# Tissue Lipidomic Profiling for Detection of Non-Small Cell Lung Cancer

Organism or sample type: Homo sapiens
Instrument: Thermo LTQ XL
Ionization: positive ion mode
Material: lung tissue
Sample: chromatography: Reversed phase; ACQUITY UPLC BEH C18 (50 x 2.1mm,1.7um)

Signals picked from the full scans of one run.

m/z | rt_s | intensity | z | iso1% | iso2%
1004.766 | 856 | 4.1e6 | 1 | 59 | -
806.554 | 856 | 2.7e6 | 1 | 49 | -
612.555 | 856 | 6.6e5 | - | - | -
591.496 | 856 | 5.2e5 | - | - | -
635.650 | 857 | 7.2e6 | - | - | -
914.779 | 857 | 6.9e6 | 1 | 73 | -
383.330 | 857 | 5.9e6 | 1 | 29 | -
608.634 | 857 | 5.3e6 | 1 | 46 | -
888.764 | 857 | 5.1e6 | - | - | -
898.723 | 857 | 2.1e6 | - | - | -
893.719 | 857 | 1.7e6 | 1 | 61 | -
869.718 | 857 | 1.7e6 | - | - | -
928.731 | 857 | 1.6e6 | 1 | 72 | -
668.594 | 857 | 1.0e6 | - | - | -
955.806 | 857 | 8.2e5 | - | - | -
689.585 | 857 | 6.6e5 | - | - | -
620.530 | 857 | 6.2e5 | - | - | -
986.756 | 858 | 7.5e6 | 1 | 64 | -
872.709 | 858 | 6.9e6 | 1 | 53 | 16
812.653 | 858 | 5.0e6 | - | - | -
846.693 | 858 | 4.6e6 | 1 | 56 | 30
919.735 | 858 | 2.1e6 | 1 | 71 | -
795.628 | 858 | 1.5e6 | - | - | -
1052.788 | 858 | 1.4e6 | 1 | 64 | -
796.631 | 858 | 1.3e6 | - | - | -
938.782 | 858 | 1.2e6 | - | - | -
922.724 | 858 | 1.0e6 | - | - | -
600.507 | 858 | 8.4e5 | - | - | -
629.377 | 858 | 8.3e5 | - | - | -
840.573 | 858 | 5.6e5 | - | - | -
912.766 | 860 | 4.2e6 | 1 | 64 | -
698.641 | 860 | 3.4e6 | 1 | 44 | -
846.291 | 860 | 3.4e6 | 1 | 78 | 76
639.648 | 860 | 2.5e6 | - | - | -
710.629 | 860 | 1.2e6 | 1 | 59 | -
734.713 | 860 | 1.1e6 | - | - | -
953.791 | 860 | 7.8e5 | - | - | -
321.242 | 860 | 7.3e5 | - | - | -
924.736 | 860 | 6.3e5 | - | - | -
118.065 | 860 | 5.7e5 | - | - | -
698.254 | 860 | 5.4e5 | - | - | -
658.649 | 861 | 6.7e6 | 1 | 58 | 15
102.092 | 861 | 6.0e6 | - | - | -
886.749 | 861 | 3.8e6 | 1 | 59 | -
1012.771 | 861 | 1.8e6 | 1 | 66 | -
682.670 | 861 | 1.4e6 | 1 | 35 | -
865.714 | 861 | 1.3e6 | - | - | -
917.719 | 861 | 9.9e5 | - | - | -
593.598 | 861 | 7.0e5 | - | - | -
106.082 | 861 | 5.1e5 | - | - | -
736.644 | 862 | 3.2e6 | 1 | 57 | -
361.273 | 862 | 1.8e6 | - | - | -
628.374 | 862 | 1.8e6 | - | - | -
870.724 | 862 | 1.0e6 | - | - | -
923.728 | 862 | 4.9e5 | - | - | -
688.600 | 863 | 7.2e6 | 1 | 42 | 18
980.765 | 863 | 5.9e6 | 2 | 91 | -
264.268 | 863 | 5.1e6 | 1 | 22 | -
614.623 | 863 | 3.2e6 | 1 | 53 | -
740.523 | 863 | 2.2e6 | 1 | 59 | -
899.726 | 863 | 1.4e6 | - | - | -
162.659 | 863 | 1.1e6 | - | - | -
732.616 | 863 | 1.1e6 | - | - | -
431.379 | 863 | 6.1e5 | - | - | -
794.563 | 863 | 5.9e5 | - | - | -
758.569 | 863 | 5.9e5 | - | - | -
1055.964 | 863 | 5.7e5 | - | - | -
927.776 | 863 | 5.2e5 | - | - | -
771.718 | 864 | 4.8e6 | 1 | 59 | 19
1028.788 | 864 | 3.4e6 | 1 | 55 | -
983.276 | 864 | 3.1e6 | 1 | 58 | 22
762.660 | 864 | 2.8e6 | 1 | 54 | -
575.503 | 864 | 2.7e6 | 1 | 33 | -
735.736 | 864 | 1.2e6 | 1 | 53 | -
297.242 | 864 | 1.1e6 | - | - | -
856.677 | 864 | 6.7e5 | - | - | -
1078.801 | 864 | 6.3e5 | - | - | -
866.714 | 864 | 6.1e5 | - | - | -
365.320 | 864 | 5.6e5 | - | - | -
793.631 | 864 | 5.4e5 | - | - | -
983.776 | 864 | 5.4e5 | - | - | -
330.337 | 864 | 5.2e5 | - | - | -
548.377 | 864 | 4.6e5 | - | - | -
980.277 | 865 | 5.8e6 | 1 | 92 | 82
1002.777 | 865 | 1.4e6 | 1 | 73 | -
601.519 | 865 | 1.3e6 | 1 | 51 | -
992.766 | 865 | 1.2e6 | 1 | 73 | -
766.538 | 865 | 1.1e6 | - | - | -
939.783 | 865 | 8.3e5 | - | - | -
819.593 | 865 | 7.5e5 | - | - | -
1034.798 | 865 | 5.9e5 | - | - | -
718.535 | 865 | 4.8e5 | - | - | -
552.507 | 865 | 4.6e5 | - | - | -
984.738 | 867 | 1.7e6 | 1 | 78 | -
1054.803 | 867 | 1.3e6 | 1 | 61 | -
186.044 | 867 | 1.0e6 | - | - | -
107.083 | 867 | 9.4e5 | - | - | -
712.681 | 867 | 8.6e5 | - | - | -
508.545 | 867 | 6.4e5 | - | - | -
840.731 | 868 | 1.6e6 | - | - | -
716.523 | 868 | 1.5e6 | - | - | -
940.796 | 868 | 1.0e6 | - | - | -
911.730 | 868 | 7.8e5 | - | - | -
902.684 | 868 | 7.2e5 | - | - | -
690.675 | 868 | 6.4e5 | - | - | -
692.655 | 868 | 5.6e5 | - | - | -
890.723 | 868 | 4.8e5 | - | - | -
707.682 | 868 | 4.5e5 | - | - | -
1030.785 | 869 | 2.1e6 | 1 | 66 | -
286.237 | 869 | 6.4e5 | - | - | -
1000.770 | 869 | 6.2e5 | 1 | 70 | -
622.649 | 870 | 2.2e6 | 1 | 43 | -
934.804 | 870 | 1.1e6 | 1 | 53 | -
912.731 | 870 | 8.9e5 | 1 | 73 | -
742.537 | 870 | 8.7e5 | - | - | -
865.766 | 870 | 6.6e5 | - | - | -
895.736 | 871 | 2.2e6 | - | - | -
855.742 | 871 | 2.0e6 | 1 | 48 | -
968.766 | 871 | 1.1e6 | 1 | 57 | -
717.526 | 871 | 5.5e5 | - | - | -
881.758 | 872 | 2.7e6 | 1 | 57 | 20
675.645 | 872 | 1.5e6 | - | - | -
960.739 | 872 | 1.0e6 | 1 | 77 | -
863.751 | 872 | 8.0e5 | - | - | -
104.305 | 872 | 5.5e5 | - | - | -
916.795 | 874 | 4.8e6 | 1 | 67 | -
884.742 | 874 | 9.1e5 | 1 | 79 | -
648.561 | 874 | 8.1e5 | - | - | -
945.752 | 874 | 4.6e5 | - | - | -
620.530 | 874 | 4.4e5 | - | - | -
890.779 | 875 | 4.4e6 | 1 | 55 | -
858.728 | 875 | 3.1e6 | 1 | 48 | -
922.755 | 875 | 1.5e6 | - | - | -
896.739 | 875 | 1.4e6 | - | - | -
857.752 | 875 | 9.2e5 | - | - | -
704.690 | 875 | 8.7e5 | 1 | 50 | -
957.822 | 875 | 8.5e5 | 1 | 72 | -
1041.801 | 875 | 5.0e5 | - | - | -
832.714 | 876 | 6.0e6 | 1 | 57 | 18
965.773 | 876 | 4.1e6 | - | - | -
722.714 | 876 | 1.8e6 | 1 | 45 | -
696.685 | 876 | 1.3e6 | 1 | 59 | -
685.612 | 876 | 1.1e6 | - | - | -
834.585 | 876 | 8.1e5 | - | - | -
785.733 | 876 | 7.9e5 | - | - | -
687.567 | 876 | 6.2e5 | - | - | -
686.642 | 877 | 5.4e6 | 1 | 50 | 13
682.613 | 877 | 2.2e6 | 1 | 51 | -
111.863 | 877 | 7.8e5 | - | - | -
702.615 | 877 | 6.9e5 | - | - | -
840.681 | 877 | 6.0e5 | - | - | -
666.585 | 877 | 5.4e5 | - | - | -
809.650 | 877 | 4.8e5 | - | - | -
111.975 | 877 | 4.8e5 | - | - | -
976.772 | 878 | 3.1e6 | 1 | 65 | -
930.750 | 878 | 8.7e5 | - | - | -
955.807 | 878 | 7.8e5 | - | - | -
930.804 | 878 | 7.2e5 | - | - | -
959.813 | 878 | 6.9e5 | 1 | 84 | -
916.738 | 878 | 5.4e5 | - | - | -
836.732 | 878 | 5.0e5 | - | - | -
1032.799 | 879 | 3.9e6 | 1 | 55 | -
703.574 | 879 | 1.5e6 | - | - | -
604.538 | 879 | 6.6e5 | - | - | -
722.667 | 879 | 5.0e5 | - | - | -
892.738 | 881 | 7.3e6 | 1 | 59 | -
1014.788 | 881 | 3.5e6 | 1 | 69 | -
889.768 | 881 | 3.2e6 | - | - | -
577.519 | 881 | 2.9e6 | 1 | 40 | -
920.311 | 881 | 2.4e6 | 1 | 93 | 70
339.289 | 881 | 1.9e6 | 1 | 26 | -
736.526 | 881 | 1.9e6 | 1 | 35 | -
871.737 | 881 | 1.8e6 | 1 | 69 | 20
551.503 | 881 | 1.5e6 | 1 | 36 | -
711.627 | 881 | 5.1e5 | - | - | -
762.543 | 881 | 5.1e5 | - | - | -
897.693 | 882 | 1.4e6 | 1 | 60 | -
929.793 | 882 | 1.1e6 | - | - | -
1004.789 | 882 | 1.1e6 | 1 | 56 | -
1053.676 | 882 | 8.0e5 | - | - | -
956.813 | 882 | 6.2e5 | - | - | -
109.197 | 882 | 5.8e5 | - | - | -
686.616 | 882 | 4.8e5 | - | - | -
636.665 | 883 | 5.8e6 | 1 | 49 | 13
1054.296 | 883 | 3.7e6 | 1 | 99 | 99
712.645 | 883 | 2.0e6 | 1 | 53 | -
1030.805 | 883 | 2.0e6 | 1 | 71 | -
874.723 | 883 | 1.7e6 | 1 | 61 | -
952.772 | 883 | 1.4e6 | 1 | 43 | -
1029.796 | 883 | 7.7e5 | - | - | -
1053.425 | 883 | 7.5e5 | - | - | -
828.700 | 883 | 6.9e5 | - | - | -
913.669 | 883 | 6.6e5 | - | - | -
724.528 | 883 | 6.5e5 | - | - | -
1040.800 | 883 | 5.4e5 | - | - | -
738.660 | 884 | 3.6e6 | 1 | 50 | 15
603.534 | 884 | 1.6e6 | - | - | -
942.753 | 884 | 1.4e6 | 1 | 64 | -
1056.820 | 884 | 1.2e6 | 1 | 57 | -
900.739 | 884 | 1.2e6 | 1 | 65 | -
